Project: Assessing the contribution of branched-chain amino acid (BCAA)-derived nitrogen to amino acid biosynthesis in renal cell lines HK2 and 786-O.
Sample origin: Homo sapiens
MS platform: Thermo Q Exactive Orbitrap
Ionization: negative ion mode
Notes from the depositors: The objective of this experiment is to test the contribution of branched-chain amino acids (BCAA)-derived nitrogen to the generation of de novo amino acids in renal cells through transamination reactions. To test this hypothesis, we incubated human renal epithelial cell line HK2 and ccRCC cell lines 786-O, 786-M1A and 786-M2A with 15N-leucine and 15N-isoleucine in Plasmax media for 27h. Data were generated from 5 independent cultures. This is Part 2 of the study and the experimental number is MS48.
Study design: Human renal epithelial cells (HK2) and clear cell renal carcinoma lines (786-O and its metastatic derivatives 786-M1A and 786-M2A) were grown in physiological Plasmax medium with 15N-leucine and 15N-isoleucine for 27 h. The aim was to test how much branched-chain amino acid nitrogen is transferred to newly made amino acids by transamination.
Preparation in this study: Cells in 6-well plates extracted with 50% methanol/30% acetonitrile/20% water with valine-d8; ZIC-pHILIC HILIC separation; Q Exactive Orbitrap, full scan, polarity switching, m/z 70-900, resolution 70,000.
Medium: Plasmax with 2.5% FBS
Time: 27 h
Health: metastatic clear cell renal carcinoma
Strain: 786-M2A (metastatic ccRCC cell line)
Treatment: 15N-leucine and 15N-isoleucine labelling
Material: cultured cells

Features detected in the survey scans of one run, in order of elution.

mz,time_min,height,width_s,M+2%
156.943,0.23,1.1e5,74,-
129.092,0.27,5.7e5,12,-
103.999,0.30,4.3e5,17,-
138.019,0.34,5.1e5,63,-
80.012,0.34,1.6e5,29,-
145.123,0.36,2.0e5,30,-
76.970,0.38,1.8e5,14,-
116.928,0.40,5.5e5,17,-
92.025,0.43,6.7e4,43,-
103.999,0.49,4.3e5,17,-
85.029,0.49,2.8e5,27,-
123.902,0.51,5.4e5,10,-
80.917,0.51,1.3e5,15,-
154.942,0.51,5.9e4,69,-
78.919,0.53,1.0e5,26,-
76.970,0.60,1.6e5,8,-
94.993,0.60,5.5e4,19,-
85.029,0.68,2.6e5,13,-
80.917,0.68,1.2e5,25,-
207.829,0.75,8.5e4,76,-
222.764,0.81,8.4e4,74,-
258.782,0.81,5.4e4,74,-
129.092,0.83,5.7e5,21,-
116.928,0.88,5.4e5,19,-
78.919,0.88,1.1e5,26,-
103.999,0.90,4.5e5,40,-
212.834,0.90,2.2e5,78,-
233.924,0.90,8.2e4,74,-
76.970,0.92,1.7e5,8,-
158.851,0.92,5.6e4,75,-
84.009,0.97,3.8e5,26,-
85.029,0.99,2.8e5,19,-
125.900,0.99,2.1e5,70,-
76.970,1.05,1.6e5,5,-
224.762,1.05,7.1e4,70,-
123.902,1.07,6.2e5,39,-
84.009,1.07,3.6e5,9,-
203.834,1.07,2.3e5,75,-
155.947,1.07,6.2e4,74,-
105.936,1.09,7.3e5,84,-
